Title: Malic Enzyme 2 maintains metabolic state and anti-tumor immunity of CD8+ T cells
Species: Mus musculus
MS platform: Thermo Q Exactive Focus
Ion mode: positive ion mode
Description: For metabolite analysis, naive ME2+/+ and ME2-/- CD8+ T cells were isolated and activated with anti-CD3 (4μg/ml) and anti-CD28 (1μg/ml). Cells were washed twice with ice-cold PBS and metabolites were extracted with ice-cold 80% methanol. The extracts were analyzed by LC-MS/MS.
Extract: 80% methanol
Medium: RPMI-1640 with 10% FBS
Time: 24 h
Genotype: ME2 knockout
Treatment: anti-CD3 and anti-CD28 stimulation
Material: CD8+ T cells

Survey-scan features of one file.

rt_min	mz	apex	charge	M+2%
2.89	78.721	2.5e5	-	-
2.89	122.081	2.4e5	-	-
2.89	429.191	2.3e5	-	-
2.89	83.060	2.3e5	-	-
2.89	249.206	2.1e5	-	-
2.89	219.047	2.1e5	-	-
2.89	83.613	2.0e5	-	-
2.89	664.382	2.0e5	-	-
2.89	130.065	1.7e5	-	-
2.89	173.096	1.7e5	-	-
2.89	301.141	1.7e5	-	-
2.91	214.180	2.5e6	1	-
2.91	352.132	2.0e6	-	-
2.91	114.037	1.8e6	-	-
2.91	163.133	1.6e6	-	-
2.91	771.292	1.4e6	1	-
2.91	307.111	1.1e6	1	-
2.91	691.187	1.0e6	-	-
2.91	242.211	9.9e5	1	-
2.91	216.196	9.5e5	-	-
2.91	189.069	8.1e5	-	-
2.91	200.164	6.0e5	-	-
2.91	793.274	4.5e5	-	-
2.91	89.060	3.6e5	-	-
2.91	820.599	3.4e5	-	-
2.91	207.159	3.4e5	-	-
2.91	515.319	3.3e5	-	-
2.91	788.536	3.2e5	2	-
2.91	832.562	3.1e5	2	-
2.91	767.024	3.0e5	-	-
2.91	527.403	2.9e5	-	-
2.91	149.117	2.9e5	-	-
2.91	766.337	2.8e5	-	-
2.91	442.065	2.8e5	-	-
2.91	448.233	2.7e5	-	-
2.91	409.342	2.4e5	-	-
2.91	643.403	2.3e5	-	-
2.91	456.168	2.3e5	-	-
2.91	381.311	2.2e5	-	-
2.91	108.081	2.0e5	-	-
2.91	88.505	1.9e5	-	-
2.91	183.138	1.8e5	-	-
2.91	99.044	1.8e5	-	-
2.91	464.047	1.8e5	-	-
2.91	847.080	1.5e5	-	-
2.92	540.437	1.2e6	1	-
2.92	379.070	1.1e6	-	-
2.92	373.062	7.6e5	-	-
2.94	517.330	1.9e6	-	-
2.94	884.594	1.5e6	1	-
2.94	172.133	1.0e6	-	-
2.94	490.329	3.4e5	-	-
2.94	898.604	3.1e5	-	-
2.94	811.050	2.9e5	-	-
2.94	122.096	2.7e5	-	-
2.94	891.106	1.7e5	-	-
2.95	451.314	1.5e6	2	-
2.95	187.144	4.1e5	-	-
2.97	473.327	1.7e6	2	-
2.97	243.206	5.5e5	-	-
2.97	354.337	5.4e5	-	-
2.97	240.196	4.5e5	-	-
2.98	748.527	2.0e6	1	-
2.98	826.596	1.2e6	-	-
2.98	750.543	9.8e5	1	-
2.98	331.108	9.7e5	-	-
2.98	928.619	9.6e5	-	-
2.98	736.527	7.1e5	-	-
2.98	762.506	6.7e5	-	-
2.98	599.503	5.3e5	-	-
2.98	776.559	3.0e5	-	-
3.00	87.176	2.3e6	-	-
3.00	718.538	2.3e6	1	-
3.00	81.395	2.2e6	-	-
3.00	744.555	2.1e6	1	-
3.00	724.528	2.1e6	1	-
3.00	822.601	2.0e6	1	-
3.00	466.329	2.0e6	-	-
3.00	820.622	2.0e6	1	-
3.00	807.521	1.9e6	-	-
3.00	790.538	1.9e6	1	-
3.00	744.589	1.8e6	1	-
3.00	675.439	1.8e6	2	-
3.00	92.733	1.8e6	-	-
3.00	282.279	1.7e6	-	-
3.00	300.289	1.7e6	-	-
3.00	87.175	1.6e6	-	-
3.00	772.586	1.6e6	1	-
3.00	95.400	1.6e6	-	-
3.00	256.263	1.6e6	-	-
3.00	86.728	1.6e6	-	-
3.00	719.466	1.5e6	2	-
3.00	84.509	1.5e6	-	-
3.00	84.397	1.5e6	-	-
3.00	92.509	1.4e6	-	-
3.00	790.572	1.4e6	1	-
3.00	763.491	1.3e6	2	-
3.00	89.730	1.3e6	-	-
3.00	728.522	1.3e6	1	-
3.00	697.453	1.2e6	-	-
3.00	820.585	1.2e6	1	-
3.00	718.574	1.2e6	-	-
3.00	741.480	1.2e6	2	-
3.00	829.531	1.2e6	-	-
3.00	880.584	1.1e6	1	-
3.00	785.506	1.1e6	-	-
3.00	87.288	1.1e6	-	-
3.00	798.565	1.0e6	-	-
3.00	910.632	1.0e6	1	-
3.00	750.564	9.5e5	-	-
3.00	92.845	9.4e5	-	-
3.00	788.521	9.0e5	-	-
3.00	90.066	8.8e5	-	-
3.00	738.507	8.3e5	-	-
3.00	81.506	8.2e5	-	-
3.00	95.512	8.1e5	-	-
3.00	92.621	8.0e5	-	-
3.00	83.838	7.9e5	-	-
3.00	808.020	7.8e5	-	-
3.00	816.589	7.6e5	-	-
3.00	878.568	7.5e5	-	-
3.00	738.543	7.4e5	-	-
3.00	84.621	7.4e5	-	-
3.00	84.062	7.0e5	-	-
3.00	88.290	6.6e5	-	-
3.00	800.579	6.3e5	-	-
3.00	87.400	6.2e5	-	-
3.00	92.957	6.0e5	-	-
3.00	304.284	5.9e5	-	-
3.00	92.285	5.9e5	-	-
3.00	195.643	5.7e5	-	-
3.00	85.399	5.7e5	-	-
3.00	81.171	5.6e5	-	-
3.00	95.624	3.6e5	-	-
3.00	74.060	3.2e5	-	-
3.01	438.297	2.3e6	-	-
3.01	454.292	2.3e6	1	-
3.01	792.555	2.1e6	1	-
3.01	372.310	2.0e6	-	-
3.01	428.373	1.6e6	-	-
3.01	828.552	1.6e6	1	-
3.01	329.316	1.6e6	-	-
3.01	518.321	1.4e6	-	-
3.01	550.387	1.3e6	-	-
3.01	510.355	1.3e6	-	-
3.01	480.308	1.3e6	-	-
3.01	746.605	1.2e6	1	-
3.01	548.370	1.1e6	-	-
3.01	572.371	1.1e6	-	-
3.01	502.292	9.9e5	-	-
3.01	720.554	9.4e5	-	-
3.01	296.256	8.9e5	-	-
3.01	348.310	8.4e5	-	-
3.01	802.536	7.0e5	-	-
3.01	752.559	6.8e5	1	-
3.01	702.507	6.8e5	-	-
3.01	689.481	3.8e5	-	-
3.03	546.354	1.4e6	-	-
3.03	343.295	7.7e5	-	-
3.03	347.254	7.0e5	-	-
3.03	494.324	6.5e5	-	-
3.04	80.049	2.5e6	-	-
3.04	301.285	1.2e6	-	-
3.04	182.190	8.9e5	-	-
3.04	240.232	7.1e5	-	-
3.04	326.378	6.6e5	-	-
3.04	324.147	4.1e5	-	-
3.04	804.487	4.1e5	-	-
3.04	487.298	3.8e5	-	-
3.04	423.275	3.2e5	-	-
3.04	889.529	2.5e5	-	-
3.06	824.485	3.6e5	-	-
3.06	571.687	2.7e5	3	-
3.07	507.271	1.9e6	1	-
3.07	523.245	1.1e6	1	-
3.07	782.475	9.1e5	2	-
3.07	160.076	8.1e5	-	-
3.07	444.379	6.7e5	-	-
3.07	272.295	6.6e5	-	-
3.07	851.398	6.3e5	1	-
3.07	312.362	5.8e5	-	-
3.07	321.131	5.2e5	-	-
3.07	530.347	4.6e5	-	-
3.07	443.272	4.5e5	-	-
3.07	399.246	4.2e5	-	-
3.07	780.459	4.0e5	1	-
3.07	557.012	3.4e5	-	-
3.07	379.249	3.4e5	-	-
3.07	527.660	3.2e5	3	-
3.07	401.262	2.8e5	-	-
3.07	826.500	2.5e5	-	-
3.07	119.087	2.4e5	-	-
3.07	337.201	2.0e5	-	-
3.07	718.913	1.6e5	-	-
3.09	672.409	2.0e6	2	-
3.09	716.435	1.9e6	2	-
3.09	738.448	1.5e6	2	-
3.09	250.178	1.2e6	1	-
3.09	760.461	1.0e6	2	-
3.09	696.438	8.8e5	1	-
3.09	212.237	7.2e5	-	-
3.09	692.406	7.2e5	1	-
3.09	736.432	5.5e5	1	-
3.09	740.464	4.6e5	-	-
3.09	413.266	3.8e5	-	-
3.09	397.201	3.6e5	-	-
3.09	867.371	3.4e5	1	-
3.09	408.308	3.2e5	-	-
3.09	512.985	3.2e5	-	-
3.09	282.204	3.0e5	-	-
3.09	398.241	2.8e5	-	-
3.09	312.326	2.3e5	-	-
3.09	488.300	2.3e5	-	-
3.09	386.399	2.3e5	-	-
3.09	415.229	2.3e5	-	-
3.09	418.220	2.2e5	-	-
3.09	97.991	1.9e5	-	-
3.09	95.085	1.8e5	-	-
3.09	462.248	1.8e5	-	-
3.09	288.087	1.7e5	-	-
3.11	218.211	1.9e6	1	-
3.11	694.422	1.8e6	2	-
3.11	608.385	1.3e6	1	-
3.11	564.359	1.3e6	1	-
3.11	584.356	1.2e6	2	-
3.11	286.310	1.2e6	1	-
3.11	652.412	1.1e6	1	-
3.11	112.076	9.0e5	-	-
3.11	503.310	8.9e5	-	-
3.11	604.354	7.4e5	1	-
3.11	514.316	6.4e5	1	-
3.11	284.331	4.9e5	-	-
3.11	846.442	4.2e5	-	-
3.11	234.206	4.0e5	-	-
3.11	663.454	3.3e5	-	-
3.11	804.989	3.2e5	-	-
3.11	286.249	2.3e5	-	-
3.11	97.076	2.3e5	-	-
3.11	674.887	2.2e5	-	-
3.12	628.383	2.1e6	2	-
3.12	650.396	2.0e6	2	-
3.12	281.295	1.7e6	1	-
3.12	606.370	1.7e6	2	-
3.12	520.333	1.5e6	1	-
3.12	476.306	1.3e6	1	-
3.12	648.380	8.8e5	1	-
3.12	309.326	8.7e5	1	-
3.12	560.328	5.2e5	-	-
3.12	314.342	4.1e5	-	-
3.12	489.296	3.8e5	-	-
3.12	430.404	3.8e5	-	-
3.12	536.285	3.7e5	-	-
3.12	402.358	3.4e5	-	-
3.12	100.076	3.1e5	-	-
3.12	421.317	3.1e5	-	-
3.12	415.193	2.4e5	-	-
3.12	83.060	2.4e5	-	-
3.12	270.315	2.3e5	-	-
3.12	652.873	2.1e5	-	-
3.12	498.310	2.1e5	-	-
3.12	256.300	2.0e5	-	-
3.12	446.253	1.9e5	-	-
3.12	503.283	1.8e5	-	-
3.12	232.191	1.7e5	-	-
3.12	630.860	1.7e5	-	-
3.12	114.037	1.6e5	-	-
3.12	356.067	1.6e5	-	-
3.12	108.081	1.6e5	-	-
3.14	562.343	8.7e5	2	-
3.14	211.169	3.4e5	-	-
3.14	301.141	2.3e5	-	-
3.14	416.388	1.7e5	-	-
3.14	186.058	1.4e5	-	-
3.15	537.259	2.6e5	-	-
3.15	267.176	2.2e5	-	-
3.15	379.070	2.1e5	-	-
3.17	672.484	2.6e5	-	-
3.17	118.123	2.0e5	-	-
3.18	532.124	1.6e6	1	14
3.18	456.126	9.6e5	1	-
3.18	554.106	3.0e5	-	-
3.18	371.227	2.1e5	-	-
3.18	377.233	1.6e5	-	-
3.18	274.284	1.4e5	-	-
3.18	188.176	1.2e5	-	-
3.20	432.280	1.3e6	1	-
3.20	388.254	1.2e6	1	-
3.20	540.330	7.1e5	2	-
3.20	248.237	4.7e5	-	-
3.20	242.284	4.5e5	-	-
3.20	98.975	3.5e5	-	-
3.20	474.290	3.1e5	-	-
3.20	518.819	2.9e5	-	-
3.20	585.360	2.7e5	-	-
3.20	353.145	2.6e5	-	-
3.20	496.304	2.5e5	2	-
3.20	472.275	2.4e5	-	-
3.20	432.420	2.1e5	-	-
3.20	129.102	1.7e5	-	-
3.20	721.507	1.6e5	-	-
3.20	597.856	1.3e5	-	-
3.20	216.196	1.2e5	-	-
3.21	140.002	1.8e6	-	-
3.21	214.253	1.4e6	1	-
3.21	244.263	1.3e6	1	-
3.21	128.953	8.9e5	-	-
3.21	158.012	8.3e5	-	-
3.21	516.302	3.1e5	-	-
3.21	144.927	2.7e5	-	-
3.21	86.060	2.4e5	-	-
3.21	608.847	1.9e5	-	-
3.21	84.081	1.9e5	-	-
3.21	240.152	1.3e5	-	-
3.21	651.900	1.3e5	-	-
3.23	181.028	1.0e6	-	-
3.23	344.228	1.0e6	-	-
3.23	283.175	8.1e5	-	-
3.23	300.202	7.2e5	-	-
3.23	228.268	5.2e5	1	-
3.23	327.201	4.1e5	-	-
3.23	277.922	3.4e5	-	-
3.23	349.183	2.0e5	-	-
3.23	184.003	1.7e5	-	-
3.23	232.937	1.6e5	-	-
3.23	179.035	1.3e5	-	-
3.24	644.452	4.1e5	1	-
3.24	205.086	2.4e5	-	-
3.24	180.978	2.0e5	-	-
3.24	404.236	1.2e5	-	-
3.26	266.173	1.4e6	-	-
3.26	305.157	2.7e5	-	-
3.26	362.899	2.4e5	-	-
3.26	120.102	2.3e5	-	-
3.26	200.023	1.9e5	-	-
3.26	172.144	1.6e5	-	-
3.26	367.180	1.2e5	-	-
3.27	261.131	3.9e5	-	-
3.27	192.944	3.1e5	-	-
3.27	186.995	2.4e5	-	-
3.27	345.231	1.8e5	-	-
3.27	167.154	1.7e5	-	-
3.27	335.881	1.6e5	-	-
3.27	104.071	1.4e5	-	-
3.27	338.901	1.3e5	-	-
3.29	158.165	9.9e5	-	-
3.29	195.123	7.7e5	-	-
3.29	72.081	5.7e5	-	-
3.29	151.096	2.9e5	-	-
3.29	89.107	2.9e5	-	-
3.29	174.185	2.7e5	-	-
3.29	89.060	2.3e5	-	-
3.29	118.086	2.2e5	-	-
3.29	256.175	1.9e5	-	-
3.29	142.035	1.4e5	-	-
3.29	133.086	1.2e5	-	-
3.30	104.992	1.2e6	-	-
3.30	74.096	8.9e5	-	-
3.30	200.237	5.6e5	1	-
3.30	219.110	4.6e5	-	-
3.30	173.078	2.6e5	-	-
3.30	252.157	2.5e5	-	-
3.30	478.108	1.6e5	-	-
3.32	239.149	1.0e6	-	-
3.32	281.048	2.5e5	-	-
3.32	165.051	2.4e5	-	-
3.32	186.222	1.8e5	-	-
3.33	217.104	5.2e5	-	-
3.33	297.026	4.5e5	-	-
3.33	250.903	2.3e5	-	-
3.33	388.317	1.6e5	-	-
3.33	271.274	1.3e5	-	-
3.33	157.083	1.3e5	-	-
3.33	697.441	1.2e5	-	-
3.35	107.967	1.1e6	-	-
3.35	304.261	1.5e5	-	-
3.37	101.071	2.3e5	-	-
3.37	308.862	1.9e5	-	-
3.37	125.071	1.8e5	-	-
3.37	177.001	1.6e5	-	-
3.37	225.881	1.2e5	-	-
3.38	360.324	5.0e5	1	-
3.38	123.941	2.6e5	-	-
3.38	223.884	2.0e5	-	-
3.40	239.001	5.1e5	-	-
3.40	298.097	4.2e5	1	-
3.40	165.925	2.0e5	-	-
3.40	281.843	1.9e5	-	-
3.40	283.840	1.9e5	-	-
3.40	248.002	1.6e5	-	-
3.41	161.024	7.7e5	-	-
3.41	122.081	4.5e5	-	-
3.41	393.159	1.2e5	-	-
3.43	123.055	1.4e6	-	-
3.43	172.097	2.3e5	-	-
3.43	373.062	2.2e5	-	-
3.43	176.998	1.2e5	-	-
3.44	280.263	1.6e5	-	-
3.46	282.279	8.9e5	1	-
3.46	331.109	5.6e5	1	-
3.46	353.091	2.2e5	-	-
